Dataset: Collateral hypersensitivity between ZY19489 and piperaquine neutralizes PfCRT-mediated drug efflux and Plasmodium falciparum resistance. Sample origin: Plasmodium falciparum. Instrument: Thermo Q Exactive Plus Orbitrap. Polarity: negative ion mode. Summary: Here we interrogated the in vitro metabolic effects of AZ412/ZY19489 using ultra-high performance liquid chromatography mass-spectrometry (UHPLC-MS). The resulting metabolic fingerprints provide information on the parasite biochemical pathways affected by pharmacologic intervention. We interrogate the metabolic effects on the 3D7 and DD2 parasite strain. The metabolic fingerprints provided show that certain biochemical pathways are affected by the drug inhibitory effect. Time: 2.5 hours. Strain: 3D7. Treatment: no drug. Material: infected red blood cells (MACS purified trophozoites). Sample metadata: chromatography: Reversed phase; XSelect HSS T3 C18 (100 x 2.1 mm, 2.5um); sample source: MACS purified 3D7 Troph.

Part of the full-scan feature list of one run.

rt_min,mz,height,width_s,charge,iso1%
12.65,159.103,1.1e6,16,-,-
12.81,159.103,1.2e6,3,-,-
12.94,159.103,1.2e6,7,-,-
12.98,191.093,7.3e5,5,-,-
13.01,141.017,1.8e6,23,-,-
13.01,159.103,1.2e6,48,-,-
13.07,175.037,7.9e5,5,1,6
13.10,191.093,1.3e6,7,1,9
13.18,141.017,1.7e6,7,-,-
13.19,133.015,8.0e5,3,-,-
13.24,141.017,1.6e6,2,-,-
13.27,133.015,8.8e6,5,1,5
13.27,141.017,1.8e6,7,-,-
13.28,247.025,8.3e5,8,1,4
13.29,246.029,6.3e5,8,1,5
13.30,141.017,1.5e6,4,-,-
13.31,214.182,6.7e5,47,-,-
13.35,218.140,7.9e5,3,-,-
13.35,147.030,6.8e5,6,1,6
13.36,214.182,6.8e5,3,-,-
13.40,611.147,5.8e6,7,1,26
13.40,305.070,6.0e5,10,2,23
13.51,141.017,1.6e6,11,-,-
13.51,261.074,8.2e5,4,1,10
13.52,218.140,7.5e5,4,-,-
13.53,145.087,6.5e5,40,1,7
13.55,217.004,7.1e5,3,-,-
13.55,174.957,5.9e5,4,-,-
13.60,141.017,1.6e6,10,-,-
13.61,218.140,7.8e5,14,-,-
13.64,145.015,1.4e6,2,-,-
13.68,145.015,3.4e6,6,1,5
13.74,174.957,1.2e6,12,-,-
13.78,191.093,3.1e6,6,1,9
13.78,174.957,1.6e6,3,-,-
13.78,159.103,1.1e6,3,-,-
13.78,217.004,7.7e5,14,-,-
13.82,159.103,1.2e6,5,-,-
13.82,217.004,7.8e5,9,-,-
13.87,174.957,2.5e6,4,-,-
13.88,565.050,1.9e6,6,1,17
13.91,606.076,9.8e5,7,1,18
13.93,156.947,8.1e5,4,-,-
13.94,174.957,1.8e7,2,-,-
13.94,159.103,1.2e6,7,-,-
13.95,200.954,6.7e5,2,-,-
13.96,338.990,8.7e5,8,1,8
13.99,210.983,8.5e5,4,1,4
14.01,184.986,9.1e6,6,1,4
14.01,358.908,2.7e6,8,1,2
14.01,200.954,1.8e6,5,-,-
14.01,175.960,1.3e6,10,-,-
14.01,534.872,7.8e5,9,1,4
14.02,174.957,1.1e8,9,1,0
14.02,350.922,5.2e7,9,1,3
14.02,156.946,1.3e7,10,1,1
14.02,360.951,5.0e6,6,1,5
14.02,159.103,9.1e5,3,-,-
14.02,370.980,8.6e5,5,1,8
14.02,536.915,8.1e5,6,1,7
14.02,357.911,6.8e5,7,-,-
14.03,526.886,2.2e7,8,1,4
14.03,702.851,6.0e6,7,1,6
14.03,374.880,2.2e6,8,-,-
14.03,878.816,9.6e5,7,1,10
14.03,726.809,6.7e5,6,1,8
14.03,790.834,6.5e5,7,-,-
14.04,550.844,1.0e6,7,1,5
14.11,742.071,6.7e5,6,1,25
14.14,159.103,1.0e6,6,-,-
14.15,156.947,5.7e6,9,-,-
14.18,191.020,8.1e5,6,1,7
14.19,214.182,9.8e5,7,1,15
14.23,174.957,3.9e7,4,-,-
14.25,194.928,5.8e6,3,-,-
14.27,272.925,5.1e6,7,1,1
14.27,448.890,1.2e6,6,1,2
14.29,115.040,5.5e5,10,1,6
14.30,156.947,3.4e6,10,-,-
14.31,246.063,1.0e6,6,1,10
14.34,155.072,3.3e6,5,-,-
14.34,166.976,9.2e5,2,-,-
14.34,264.943,9.0e5,2,1,4
14.34,298.071,8.1e5,5,1,10
14.37,173.083,1.3e6,8,-,-
14.38,165.020,9.7e5,2,1,10
14.40,155.072,4.0e6,9,1,9
14.40,166.976,1.4e6,4,1,3
14.40,111.082,9.0e5,10,1,8
14.42,173.083,1.5e6,2,-,-
14.42,165.020,1.0e6,4,1,9
14.42,131.072,8.1e5,7,1,8
14.46,173.083,1.4e6,6,1,9
14.49,175.098,1.1e6,2,-,-
14.50,426.024,1.8e6,6,1,11
14.50,218.140,7.8e5,30,-,-
14.52,174.957,1.6e7,2,-,-
14.53,175.098,2.1e6,2,-,-
14.54,145.087,2.2e6,3,-,-
14.56,175.098,2.6e6,4,1,8
14.56,159.103,1.2e6,4,-,-
14.58,145.087,5.3e6,5,-,-
14.58,143.035,9.9e5,2,-,-
14.61,155.072,2.9e6,10,-,-
14.64,174.957,1.3e7,4,-,-
14.64,156.947,1.3e6,2,-,-
14.65,143.035,6.6e6,6,1,7
14.67,156.947,1.3e6,6,-,-
14.67,173.083,6.3e5,19,-,-
14.71,174.957,1.1e7,7,-,-
14.71,159.103,1.2e6,10,-,-
14.77,159.103,1.2e6,3,-,-
14.88,156.947,1.0e6,17,-,-
14.88,232.156,5.6e5,19,-,-
14.89,159.103,1.3e6,10,-,-
14.89,141.017,1.0e6,72,-,-
14.90,357.157,4.2e6,6,1,19
14.90,297.135,1.9e6,6,1,17
14.90,343.141,5.9e5,6,1,17
14.96,218.140,7.1e5,53,-,-
15.06,357.157,5.4e6,6,1,19
15.06,297.135,2.2e6,6,1,17
15.06,343.141,7.6e5,6,1,19
15.11,157.088,2.6e6,4,-,-
15.11,203.110,1.2e6,3,-,-
15.12,159.103,1.9e7,4,1,14
15.16,265.128,9.8e5,10,1,9
15.16,272.118,6.5e5,8,1,8
15.17,159.103,3.5e7,5,1,9
15.17,319.214,7.8e5,5,1,18
15.17,327.200,5.8e5,5,1,19
15.17,247.117,5.7e5,9,1,8
15.18,157.088,3.8e6,11,1,9
15.18,155.072,2.3e6,11,-,-
15.18,203.110,1.9e6,6,1,9
15.18,273.114,8.9e5,9,1,9
15.21,165.020,1.3e6,6,1,8
15.25,159.103,1.5e7,5,-,-
15.25,288.183,1.8e6,15,1,17
15.25,156.103,5.5e5,42,-,-
15.27,187.098,6.1e5,9,1,10
15.28,145.087,6.2e6,2,-,-
15.28,156.947,1.1e6,13,-,-
15.29,357.157,2.8e7,6,1,19
15.29,174.957,1.0e7,11,-,-
15.29,297.135,8.3e6,4,1,16
15.29,343.141,3.2e6,6,1,18
15.29,457.246,7.3e5,6,1,21
15.29,226.146,5.7e5,93,-,-
15.30,333.112,1.3e6,6,1,16
15.32,145.087,8.1e6,3,1,8
15.34,145.087,8.9e6,8,1,8
15.37,173.082,1.5e6,8,1,10
15.37,144.067,1.4e6,7,1,7
15.41,170.083,6.5e5,2,1,5
15.42,481.979,1.9e6,7,1,10
15.46,217.072,6.1e5,6,1,11
15.47,174.957,7.8e6,4,-,-
15.47,170.083,2.3e6,5,1,9
15.47,175.098,2.1e6,6,1,10
15.49,171.067,5.9e5,2,-,-
15.51,297.135,1.0e7,8,1,16
15.51,357.157,1.0e7,7,1,19
15.51,343.141,1.8e6,7,1,16
15.51,333.112,1.0e6,9,1,17
15.52,521.985,2.2e6,7,1,10
15.58,482.963,6.1e6,6,1,10
15.59,264.953,2.2e7,6,1,4
15.59,440.917,1.8e6,6,1,5
15.60,530.913,3.0e6,5,1,8
15.60,286.935,6.2e5,7,1,4
15.72,505.990,2.6e7,7,1,13
15.72,681.955,1.2e6,7,1,12
15.72,527.971,9.8e5,8,1,11
15.74,480.984,7.2e5,6,1,11
15.94,286.240,6.4e5,9,1,17
16.09,357.157,3.1e6,7,1,19
16.09,297.135,3.0e6,7,1,17
16.09,343.141,5.6e5,7,1,17
16.50,319.214,7.3e5,6,1,18
16.50,265.128,6.2e5,11,1,9
16.59,286.240,6.8e5,9,1,17
16.91,318.155,8.9e5,9,1,12
17.19,286.240,1.1e6,10,1,17
17.21,406.281,1.4e6,7,1,18
17.21,405.284,6.5e5,8,-,-
17.22,300.255,7.1e6,8,1,19
17.31,288.183,4.2e6,9,1,16
17.32,274.167,5.9e5,10,1,16
17.37,270.245,2.6e6,14,1,18
17.40,284.188,6.5e5,7,1,16
17.48,272.188,1.8e6,8,1,15
17.57,399.324,9.6e5,10,1,23
17.60,353.050,2.5e6,6,1,21
17.68,318.155,1.4e6,7,1,12
17.68,353.282,8.8e5,7,1,21
17.68,317.159,6.5e5,7,1,8
17.76,270.245,2.8e6,7,1,17
17.77,274.203,8.2e5,8,1,15
17.78,275.027,4.2e6,6,1,11
